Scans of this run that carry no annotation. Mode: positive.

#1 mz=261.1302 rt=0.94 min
[
95.060 | 0.097
121.067 | 0.027
134.047 | 0.092
135.029 | 0.037
151.072 | 0.301
152.057 | 0.143
229.047 | 0.026
259.107 | 0.037
261.130 | 1.000
]

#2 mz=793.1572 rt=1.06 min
[
137.096 | 0.035
154.122 | 0.197
172.133 | 1.000
173.136 | 0.102
]

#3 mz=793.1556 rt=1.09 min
[
137.096 | 0.033
154.122 | 0.164
172.133 | 1.000
173.136 | 0.110
]

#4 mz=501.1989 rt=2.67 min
[
261.131 | 0.078
305.158 | 0.084
307.082 | 0.152
325.092 | 0.131
349.183 | 0.092
351.107 | 0.077
369.118 | 0.104
393.210 | 0.429
394.213 | 0.123
501.197 | 1.000
]

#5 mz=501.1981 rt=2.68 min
[
105.065 | 0.081
305.158 | 0.086
307.080 | 0.173
325.096 | 0.104
349.184 | 0.077
351.111 | 0.091
369.120 | 0.124
393.210 | 0.471
394.212 | 0.109
501.198 | 1.000
]

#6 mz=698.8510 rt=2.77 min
[
129.101 | 0.131
136.076 | 0.258
223.108 | 1.000
224.111 | 0.119
226.157 | 0.234
251.104 | 0.276
276.154 | 0.156
373.207 | 0.443
487.250 | 0.130
687.370 | 0.202
]

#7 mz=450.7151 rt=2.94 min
[
70.066 | 0.493
72.081 | 0.450
84.078 | 0.597
129.100 | 0.946
136.076 | 1.000
165.051 | 0.392
173.127 | 0.392
272.135 | 0.560
415.202 | 0.413
435.222 | 0.436
]

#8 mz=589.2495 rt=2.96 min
[
307.084 | 0.099
325.094 | 0.058
351.107 | 0.071
369.120 | 0.053
395.134 | 0.054
437.239 | 0.061
457.176 | 0.044
481.261 | 0.301
482.273 | 0.055
589.250 | 1.000
]

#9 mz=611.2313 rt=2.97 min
[
173.129 | 0.049
201.122 | 0.020
202.125 | 0.014
215.138 | 0.012
233.150 | 0.013
234.151 | 0.018
372.187 | 0.014
591.249 | 0.067
592.254 | 0.018
611.232 | 1.000
]

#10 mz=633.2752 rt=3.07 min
[
84.081 | 0.045
307.082 | 0.095
351.106 | 0.058
369.116 | 0.079
395.141 | 0.039
413.149 | 0.068
481.262 | 0.042
483.191 | 0.041
525.289 | 0.183
633.275 | 1.000
]

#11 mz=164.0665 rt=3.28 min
[
89.038 | 0.248
102.041 | 0.407
110.038 | 0.417
117.044 | 0.430
122.037 | 0.717
123.044 | 1.000
129.045 | 0.507
130.052 | 0.544
141.068 | 0.261
152.063 | 0.268
]

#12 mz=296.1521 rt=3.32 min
[
84.082 | 0.129
136.076 | 0.193
145.015 | 0.138
147.055 | 0.212
189.043 | 0.159
240.115 | 0.151
266.130 | 0.252
268.109 | 0.883
283.132 | 1.000
284.135 | 0.163
]

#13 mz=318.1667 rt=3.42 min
[
89.059 | 0.401
120.079 | 0.317
213.102 | 0.237
226.073 | 0.485
240.090 | 0.280
241.099 | 1.000
255.116 | 0.253
256.099 | 0.265
283.109 | 0.317
316.288 | 0.535
]

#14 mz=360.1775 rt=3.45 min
[
86.098 | 0.364
89.061 | 0.253
99.044 | 0.352
120.081 | 0.285
261.133 | 0.229
303.142 | 0.350
305.155 | 0.273
331.172 | 0.559
347.169 | 0.360
360.176 | 1.000
]

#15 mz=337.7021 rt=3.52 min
[
84.082 | 0.651
89.059 | 1.000
126.092 | 0.356
133.083 | 0.484
139.056 | 0.345
148.073 | 0.378
161.067 | 0.338
166.083 | 0.542
233.070 | 0.367
315.160 | 0.367
]

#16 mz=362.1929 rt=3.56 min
[
89.060 | 0.603
133.086 | 0.532
144.078 | 0.088
177.113 | 0.258
221.139 | 0.043
233.071 | 0.069
331.177 | 0.070
359.686 | 0.116
360.187 | 0.040
362.192 | 1.000
]

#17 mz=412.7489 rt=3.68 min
[
84.080 | 0.867
89.062 | 0.737
110.071 | 0.533
111.043 | 0.520
133.088 | 0.510
136.076 | 0.533
138.032 | 1.000
147.039 | 0.480
160.043 | 0.644
205.019 | 0.570
]

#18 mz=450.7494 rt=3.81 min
[
89.060 | 0.259
133.086 | 0.295
134.090 | 0.027
144.078 | 0.110
166.090 | 0.039
177.114 | 0.185
221.141 | 0.037
447.741 | 0.060
448.239 | 0.031
450.749 | 1.000
]

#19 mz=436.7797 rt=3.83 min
[
80.054 | 0.120
87.046 | 0.110
89.061 | 1.000
90.064 | 0.073
102.068 | 0.225
110.070 | 0.065
120.082 | 0.069
124.081 | 0.149
133.086 | 0.860
177.115 | 0.262
]

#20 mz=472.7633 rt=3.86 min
[
89.060 | 0.172
133.087 | 0.261
134.090 | 0.024
144.078 | 0.077
166.091 | 0.047
177.114 | 0.127
221.141 | 0.032
469.754 | 0.049
470.254 | 0.034
472.762 | 1.000
]

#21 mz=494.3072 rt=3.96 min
[
73.030 | 0.202
80.055 | 0.177
87.046 | 0.116
89.061 | 0.811
90.063 | 0.067
102.068 | 0.401
124.081 | 0.234
133.087 | 1.000
177.113 | 0.252
178.118 | 0.063
]

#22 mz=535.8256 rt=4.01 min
[
87.045 | 0.079
89.060 | 0.692
102.068 | 0.120
124.082 | 0.078
133.087 | 1.000
144.078 | 0.259
155.100 | 0.081
166.092 | 0.101
177.114 | 0.461
221.140 | 0.133
]

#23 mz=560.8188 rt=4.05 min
[
89.061 | 0.131
131.071 | 0.013
133.087 | 0.183
144.078 | 0.086
166.092 | 0.042
177.114 | 0.102
188.105 | 0.023
221.141 | 0.033
557.810 | 0.017
560.819 | 1.000
]

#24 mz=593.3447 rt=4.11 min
[
343.171 | 0.563
344.178 | 1.000
345.181 | 0.220
468.257 | 0.207
469.263 | 0.180
470.267 | 0.053
591.326 | 0.031
593.342 | 0.382
]

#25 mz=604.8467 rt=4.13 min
[
89.061 | 0.225
102.069 | 0.066
124.082 | 0.079
133.087 | 0.346
134.091 | 0.032
144.079 | 0.129
166.092 | 0.066
177.115 | 0.191
221.142 | 0.049
604.846 | 1.000
]

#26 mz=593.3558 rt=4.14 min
[
166.092 | 0.032
343.178 | 0.473
344.185 | 0.778
345.193 | 0.605
346.196 | 0.105
468.266 | 0.136
469.273 | 0.124
470.282 | 1.000
471.286 | 0.232
593.355 | 0.257
]

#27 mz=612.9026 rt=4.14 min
[
89.062 | 0.613
102.071 | 0.125
124.084 | 0.154
133.090 | 1.000
144.082 | 0.171
155.104 | 0.121
177.118 | 0.555
202.091 | 0.147
221.145 | 0.147
492.264 | 0.248
]

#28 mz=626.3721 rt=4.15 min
[
89.062 | 0.096
133.090 | 0.134
144.082 | 0.090
166.096 | 0.063
177.118 | 0.089
468.267 | 0.043
593.359 | 0.032
623.056 | 0.101
624.057 | 0.030
626.372 | 1.000
]

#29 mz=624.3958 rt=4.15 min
[
89.062 | 0.094
133.090 | 0.145
144.082 | 0.054
166.096 | 0.033
177.118 | 0.074
478.007 | 0.037
540.026 | 0.107
558.037 | 0.039
622.051 | 1.000
]

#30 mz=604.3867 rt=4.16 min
[
80.058 | 0.163
87.047 | 0.120
89.063 | 0.863
102.071 | 0.337
124.085 | 0.266
129.108 | 0.124
133.090 | 1.000
146.098 | 0.135
155.104 | 0.126
177.118 | 0.428
]

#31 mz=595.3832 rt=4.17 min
[
166.095 | 0.055
344.193 | 0.052
345.201 | 0.617
346.204 | 0.145
470.292 | 1.000
471.295 | 0.312
472.298 | 0.044
595.383 | 0.650
]

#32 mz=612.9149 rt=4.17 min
[
89.064 | 0.738
133.093 | 0.846
177.122 | 0.418
190.095 | 0.303
202.095 | 0.583
315.186 | 0.389
327.187 | 0.386
367.186 | 0.316
492.274 | 1.000
595.381 | 0.232
]

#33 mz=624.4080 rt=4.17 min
[
89.064 | 0.038
133.093 | 0.063
478.017 | 0.044
540.038 | 0.110
558.050 | 0.031
622.064 | 1.000
]

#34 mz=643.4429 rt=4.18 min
[
89.064 | 0.646
102.073 | 0.097
124.087 | 0.074
133.093 | 1.000
144.085 | 0.341
155.108 | 0.099
166.099 | 0.259
177.122 | 0.605
188.114 | 0.116
221.151 | 0.209
]

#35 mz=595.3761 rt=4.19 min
[
126.097 | 0.032
166.093 | 0.068
180.110 | 0.033
344.188 | 0.051
345.197 | 0.766
346.200 | 0.167
470.286 | 1.000
471.290 | 0.328
472.293 | 0.048
595.375 | 0.614
]

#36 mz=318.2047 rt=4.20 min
[
91.058 | 0.279
117.075 | 0.150
127.055 | 0.452
129.075 | 0.148
131.091 | 0.195
140.059 | 1.000
157.108 | 0.124
171.102 | 0.292
197.100 | 0.137
214.128 | 0.351
]

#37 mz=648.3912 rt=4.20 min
[
89.063 | 0.300
102.071 | 0.052
124.086 | 0.069
133.091 | 0.430
144.083 | 0.073
155.106 | 0.053
166.097 | 0.061
177.120 | 0.178
221.148 | 0.050
648.390 | 1.000
]

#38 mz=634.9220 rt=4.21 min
[
89.063 | 0.078
133.092 | 0.121
197.104 | 0.084
214.128 | 0.164
361.207 | 0.165
447.295 | 0.060
448.280 | 1.000
449.283 | 0.257
465.307 | 0.991
466.310 | 0.270
]

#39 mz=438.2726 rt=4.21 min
[
73.031 | 0.158
80.057 | 0.164
87.048 | 0.237
89.063 | 1.000
102.071 | 0.216
124.086 | 0.171
133.091 | 0.906
144.082 | 0.129
177.120 | 0.349
393.223 | 0.130
]

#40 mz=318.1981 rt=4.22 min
[
91.056 | 0.278
100.078 | 0.137
117.072 | 0.153
127.053 | 0.496
129.072 | 0.151
131.088 | 0.251
140.056 | 1.000
157.104 | 0.138
171.098 | 0.242
214.123 | 0.330
]

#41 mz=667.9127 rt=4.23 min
[
87.046 | 0.108
89.062 | 0.553
102.070 | 0.160
124.084 | 0.184
129.107 | 0.119
133.089 | 1.000
144.080 | 0.264
166.093 | 0.098
177.115 | 0.593
221.142 | 0.113
]

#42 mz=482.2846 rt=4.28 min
[
80.055 | 0.175
89.061 | 1.000
120.083 | 0.144
124.083 | 0.127
133.089 | 0.807
144.079 | 0.533
166.092 | 0.217
177.115 | 0.616
221.133 | 0.150
331.178 | 0.153
]

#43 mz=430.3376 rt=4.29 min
[
128.073 | 0.178
180.103 | 0.065
221.064 | 0.069
255.209 | 0.070
273.224 | 0.182
339.271 | 0.056
414.343 | 0.161
427.218 | 0.147
428.227 | 0.109
430.339 | 1.000
]

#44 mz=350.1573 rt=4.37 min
[
106.066 | 0.036
126.092 | 0.151
148.076 | 0.125
152.054 | 0.481
153.059 | 0.053
166.088 | 0.837
167.091 | 0.077
180.049 | 1.000
181.053 | 0.090
198.061 | 0.272
]

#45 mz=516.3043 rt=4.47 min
[
126.024 | 0.097
209.135 | 0.084
227.146 | 0.065
319.245 | 0.090
337.257 | 0.154
338.259 | 0.061
462.271 | 0.274
463.272 | 0.103
513.272 | 1.000
514.275 | 0.370
]

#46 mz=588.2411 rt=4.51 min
[
129.103 | 0.036
397.156 | 0.029
414.186 | 0.390
415.191 | 0.137
430.186 | 0.044
456.159 | 0.048
458.177 | 0.062
459.182 | 0.029
586.224 | 0.723
588.239 | 1.000
]

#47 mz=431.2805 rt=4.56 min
[
112.075 | 0.103
161.135 | 0.043
162.129 | 0.033
273.223 | 0.036
355.267 | 0.034
411.225 | 0.047
414.340 | 1.000
415.344 | 0.243
429.237 | 0.032
431.281 | 0.591
]

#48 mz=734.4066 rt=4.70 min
[
86.098 | 0.058
110.072 | 0.037
120.081 | 0.055
129.104 | 0.116
166.090 | 0.038
185.132 | 0.036
259.116 | 0.030
263.135 | 0.044
442.121 | 0.041
734.405 | 1.000
]

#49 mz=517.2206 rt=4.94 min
[
142.938 | 1.000
148.004 | 0.068
321.257 | 0.043
339.269 | 0.045
397.268 | 0.075
419.253 | 0.079
464.282 | 0.227
465.286 | 0.066
486.268 | 0.076
517.222 | 0.287
]

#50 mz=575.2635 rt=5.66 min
[
120.958 | 0.200
142.939 | 0.226
250.106 | 0.272
289.148 | 0.268
292.154 | 0.220
311.131 | 0.981
380.170 | 0.165
440.229 | 1.000
441.232 | 0.310
466.208 | 0.286
]

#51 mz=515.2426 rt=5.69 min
[
238.105 | 0.099
320.150 | 0.148
338.161 | 0.565
339.162 | 0.183
380.207 | 1.000
381.211 | 0.347
401.128 | 0.130
406.186 | 0.298
407.190 | 0.100
513.255 | 0.147
]

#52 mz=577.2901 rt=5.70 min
[
142.940 | 0.227
250.106 | 0.041
292.153 | 0.046
311.131 | 1.000
312.133 | 0.152
313.129 | 0.051
440.229 | 0.144
441.231 | 0.037
466.212 | 0.037
]

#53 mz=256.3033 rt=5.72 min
[
144.176 | 0.305
256.303 | 1.000
]

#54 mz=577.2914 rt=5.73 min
[
142.941 | 0.220
311.131 | 1.000
312.133 | 0.151
313.128 | 0.068
440.230 | 0.033
]

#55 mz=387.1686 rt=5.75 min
[
136.924 | 1.000
138.919 | 0.042
154.934 | 0.407
172.945 | 0.098
190.957 | 0.039
225.157 | 0.044
272.839 | 0.046
305.115 | 0.263
323.126 | 0.172
341.136 | 0.121
]

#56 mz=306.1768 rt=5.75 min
[
136.924 | 1.000
138.925 | 0.039
154.934 | 0.578
172.946 | 0.165
190.954 | 0.043
]

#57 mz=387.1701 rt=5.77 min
[
136.923 | 1.000
138.919 | 0.070
154.934 | 0.479
172.946 | 0.127
192.884 | 0.037
225.158 | 0.037
243.168 | 0.046
305.114 | 0.258
323.125 | 0.194
341.136 | 0.146
]

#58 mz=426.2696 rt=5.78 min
[
136.924 | 1.000
154.935 | 0.423
172.945 | 0.104
285.250 | 0.128
305.115 | 0.583
306.119 | 0.064
323.125 | 0.383
324.131 | 0.043
341.136 | 0.300
359.146 | 0.036
]

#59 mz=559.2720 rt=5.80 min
[
250.108 | 0.290
276.124 | 0.119
292.155 | 0.280
293.159 | 0.072
362.164 | 0.084
380.173 | 0.157
422.222 | 0.153
440.232 | 1.000
441.236 | 0.300
466.212 | 0.142
]

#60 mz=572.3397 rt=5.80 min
[
89.062 | 0.096
120.959 | 0.502
133.088 | 0.120
142.941 | 0.185
147.082 | 0.081
177.112 | 0.061
259.211 | 0.118
289.150 | 0.717
290.152 | 0.125
311.132 | 1.000
]

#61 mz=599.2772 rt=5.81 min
[
89.060 | 0.073
133.088 | 0.088
142.941 | 0.209
147.082 | 0.075
177.115 | 0.052
259.209 | 0.095
311.133 | 1.000
312.136 | 0.174
313.131 | 0.112
599.277 | 0.075
]

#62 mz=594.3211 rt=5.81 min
[
133.087 | 0.037
142.940 | 0.149
311.133 | 1.000
312.137 | 0.144
313.132 | 0.042
544.331 | 0.033
544.832 | 0.032
]

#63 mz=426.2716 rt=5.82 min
[
136.924 | 1.000
154.935 | 0.363
172.947 | 0.140
254.254 | 0.134
285.249 | 0.522
286.252 | 0.109
305.116 | 0.535
306.121 | 0.047
323.126 | 0.322
341.138 | 0.238
]

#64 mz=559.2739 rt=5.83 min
[
250.109 | 0.256
276.124 | 0.110
292.156 | 0.274
362.167 | 0.070
380.175 | 0.171
422.222 | 0.137
423.227 | 0.069
440.233 | 1.000
441.236 | 0.332
466.216 | 0.150
]

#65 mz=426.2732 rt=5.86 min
[
136.924 | 1.000
154.936 | 0.423
172.947 | 0.106
225.158 | 0.062
285.250 | 0.136
305.118 | 0.615
306.115 | 0.048
323.128 | 0.367
341.141 | 0.298
359.149 | 0.075
]

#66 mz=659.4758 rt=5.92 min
[
195.143 | 0.049
215.187 | 0.056
221.161 | 0.051
247.178 | 0.042
254.219 | 0.279
321.266 | 0.040
339.279 | 0.089
357.290 | 1.000
358.293 | 0.285
359.296 | 0.038
]

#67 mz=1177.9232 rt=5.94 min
[
339.280 | 0.061
357.291 | 1.000
358.294 | 0.260
359.297 | 0.032
375.302 | 0.172
376.305 | 0.045
785.618 | 0.133
786.621 | 0.071
]

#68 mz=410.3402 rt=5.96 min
[
147.121 | 0.142
149.137 | 0.107
161.138 | 0.108
195.144 | 0.109
215.185 | 0.142
247.177 | 0.107
337.263 | 0.118
355.275 | 0.152
357.290 | 1.000
358.294 | 0.261
]

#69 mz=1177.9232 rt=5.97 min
[
339.280 | 0.057
357.291 | 1.000
358.294 | 0.250
359.296 | 0.033
375.302 | 0.171
376.305 | 0.039
785.616 | 0.119
786.620 | 0.064
]

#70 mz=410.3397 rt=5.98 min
[
133.105 | 0.153
135.121 | 0.153
147.121 | 0.141
161.137 | 0.122
175.153 | 0.100
215.186 | 0.117
247.178 | 0.121
355.274 | 0.125
357.290 | 1.000
358.292 | 0.239
]

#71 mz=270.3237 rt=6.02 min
[
102.131 | 0.042
121.067 | 0.018
184.212 | 0.035
186.227 | 0.367
187.227 | 0.020
188.235 | 0.011
268.273 | 0.013
270.323 | 1.000
]

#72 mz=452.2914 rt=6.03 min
[
135.121 | 0.049
237.228 | 0.110
280.271 | 0.218
311.269 | 1.000
312.272 | 0.205
365.330 | 0.170
383.343 | 0.085
415.295 | 0.075
449.299 | 0.203
450.307 | 0.066
]

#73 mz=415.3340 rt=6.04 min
[
85.031 | 0.657
145.053 | 0.182
145.105 | 0.285
159.121 | 0.179
213.170 | 0.198
241.203 | 0.164
254.212 | 0.155
255.219 | 0.173
397.323 | 1.000
398.326 | 0.273
]

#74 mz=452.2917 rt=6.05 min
[
201.170 | 0.096
255.221 | 0.114
280.273 | 0.079
311.268 | 0.502
365.332 | 1.000
366.338 | 0.212
383.341 | 0.295
384.347 | 0.072
449.299 | 0.500
450.308 | 0.208
]

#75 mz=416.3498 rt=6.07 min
[
85.031 | 0.994
86.034 | 0.066
144.106 | 0.206
145.054 | 0.164
145.107 | 0.084
161.138 | 0.069
213.170 | 0.073
397.321 | 0.276
398.325 | 0.076
416.350 | 1.000
]

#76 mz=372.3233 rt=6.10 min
[
81.072 | 0.032
85.031 | 1.000
144.106 | 0.157
211.209 | 0.051
313.249 | 0.152
372.324 | 0.426
]

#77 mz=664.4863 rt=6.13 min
[
87.046 | 0.109
89.062 | 0.407
131.074 | 0.137
133.090 | 1.000
134.094 | 0.064
175.103 | 0.177
177.118 | 0.519
221.145 | 0.106
259.213 | 0.092
647.456 | 0.069
]

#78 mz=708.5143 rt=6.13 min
[
87.047 | 0.119
89.063 | 0.423
131.074 | 0.162
133.090 | 1.000
175.102 | 0.182
177.118 | 0.510
219.130 | 0.091
221.146 | 0.145
691.485 | 0.104
708.513 | 0.127
]

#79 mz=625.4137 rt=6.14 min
[
476.013 | 0.011
478.008 | 0.012
540.024 | 0.039
558.033 | 0.012
622.050 | 0.323
623.053 | 0.081
625.414 | 1.000
]

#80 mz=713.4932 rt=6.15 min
[
89.065 | 0.007
133.095 | 0.010
177.122 | 0.006
713.493 | 1.000
]

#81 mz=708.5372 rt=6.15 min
[
87.050 | 0.100
89.065 | 0.443
131.078 | 0.128
133.094 | 1.000
134.098 | 0.078
175.108 | 0.163
177.124 | 0.510
221.153 | 0.116
259.223 | 0.077
708.537 | 0.111
]

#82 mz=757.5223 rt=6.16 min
[
89.065 | 0.010
133.094 | 0.022
177.124 | 0.013
754.572 | 0.005
757.522 | 1.000
]

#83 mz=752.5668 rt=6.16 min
[
87.050 | 0.127
89.065 | 0.437
131.078 | 0.140
133.094 | 1.000
134.098 | 0.087
175.108 | 0.173
177.124 | 0.540
221.153 | 0.122
735.537 | 0.074
752.565 | 0.163
]

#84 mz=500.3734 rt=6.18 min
[
89.068 | 0.875
133.098 | 1.000
147.094 | 0.605
177.129 | 0.369
191.125 | 0.316
349.217 | 0.227
393.247 | 0.219
437.279 | 0.310
481.309 | 0.311
497.334 | 0.249
]

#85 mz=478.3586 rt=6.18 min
[
89.068 | 0.875
133.098 | 1.000
147.094 | 0.768
173.113 | 0.208
177.129 | 0.300
191.125 | 0.387
349.217 | 0.198
393.248 | 0.226
437.278 | 0.322
475.320 | 0.206
]

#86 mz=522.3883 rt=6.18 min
[
89.068 | 0.712
102.077 | 0.193
133.098 | 1.000
147.094 | 0.417
177.129 | 0.394
191.125 | 0.194
393.247 | 0.196
437.278 | 0.269
481.308 | 0.348
519.350 | 0.221
]

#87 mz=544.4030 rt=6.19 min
[
89.068 | 0.645
133.098 | 1.000
144.090 | 0.222
147.094 | 0.301
177.129 | 0.419
393.247 | 0.225
437.278 | 0.280
481.308 | 0.389
525.338 | 0.379
541.365 | 0.231
]

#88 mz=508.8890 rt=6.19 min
[
89.068 | 0.678
133.098 | 1.000
147.094 | 0.352
177.128 | 0.415
191.125 | 0.179
305.186 | 0.137
349.217 | 0.145
393.247 | 0.185
437.277 | 0.223
481.309 | 0.335
]

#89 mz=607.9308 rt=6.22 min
[
89.066 | 0.557
133.096 | 1.000
144.088 | 0.280
166.103 | 0.208
177.126 | 0.523
221.155 | 0.180
437.271 | 0.182
481.300 | 0.176
525.329 | 0.236
569.358 | 0.276
]

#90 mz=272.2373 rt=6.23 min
[
67.058 | 0.040
71.090 | 0.042
81.074 | 0.071
85.106 | 0.053
90.060 | 1.000
91.062 | 0.035
95.090 | 0.218
109.107 | 0.112
183.184 | 0.041
]

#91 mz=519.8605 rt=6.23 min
[
89.064 | 0.874
133.093 | 1.000
144.085 | 0.185
147.089 | 0.375
177.122 | 0.550
349.204 | 0.202
393.233 | 0.242
437.261 | 0.304
481.291 | 0.398
495.285 | 0.172
]

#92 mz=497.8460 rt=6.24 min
[
89.065 | 0.775
133.093 | 1.000
147.088 | 0.428
177.122 | 0.380
191.117 | 0.204
305.174 | 0.218
349.204 | 0.221
437.260 | 0.351
481.292 | 0.426
495.285 | 0.263
]

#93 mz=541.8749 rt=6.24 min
[
90.060 | 0.868
95.090 | 0.033
109.107 | 0.033
183.184 | 0.137
272.237 | 1.000
273.241 | 0.161
]

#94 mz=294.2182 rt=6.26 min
[
95.089 | 0.030
112.042 | 0.231
128.008 | 0.039
223.148 | 0.036
224.152 | 0.028
226.263 | 0.074
266.195 | 0.030
267.194 | 0.089
284.206 | 0.068
294.218 | 1.000
]

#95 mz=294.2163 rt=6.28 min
[
112.041 | 0.257
223.174 | 0.030
226.263 | 0.026
241.156 | 0.029
266.191 | 0.106
267.193 | 0.059
276.207 | 0.037
284.200 | 0.031
285.208 | 0.029
294.216 | 1.000
]

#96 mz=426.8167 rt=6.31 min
[
90.057 | 0.397
223.143 | 0.169
241.153 | 0.153
252.278 | 0.312
266.187 | 0.834
284.199 | 0.888
302.210 | 0.324
310.179 | 1.000
311.183 | 0.174
328.191 | 0.650
]

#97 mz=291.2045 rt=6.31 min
[
95.088 | 0.111
223.144 | 0.426
225.157 | 0.124
241.155 | 0.266
243.171 | 0.127
254.222 | 0.115
259.167 | 0.138
266.188 | 1.000
267.190 | 0.124
284.198 | 0.881
]

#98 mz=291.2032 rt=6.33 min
[
95.088 | 0.110
112.039 | 0.116
217.053 | 0.121
223.142 | 0.312
239.139 | 0.111
241.156 | 0.341
266.186 | 1.000
267.189 | 0.204
284.197 | 0.618
285.199 | 0.113
]

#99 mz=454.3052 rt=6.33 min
[
93.074 | 0.033
109.103 | 0.051
239.245 | 0.035
257.254 | 0.046
282.286 | 0.106
313.282 | 1.000
314.284 | 0.196
]

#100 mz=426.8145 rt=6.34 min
[
90.057 | 0.363
252.275 | 0.282
266.186 | 1.000
267.189 | 0.179
284.196 | 0.850
302.208 | 0.348
310.176 | 0.968
311.182 | 0.219
328.188 | 0.638
329.189 | 0.132
]

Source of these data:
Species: Homo sapiens
MS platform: maXis
Preparation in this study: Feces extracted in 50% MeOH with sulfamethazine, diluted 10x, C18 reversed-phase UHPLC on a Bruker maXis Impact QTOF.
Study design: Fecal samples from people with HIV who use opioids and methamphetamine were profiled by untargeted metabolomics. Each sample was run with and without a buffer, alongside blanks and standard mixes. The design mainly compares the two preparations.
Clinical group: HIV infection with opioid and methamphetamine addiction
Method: C18 RP-UHPLC, Bruker maXis Impact
Treatment: with buffer
Extract: 50% methanol
Material: feces
Project: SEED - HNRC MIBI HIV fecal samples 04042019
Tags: CMI, SEED, HIV, fecal, Human
MassIVE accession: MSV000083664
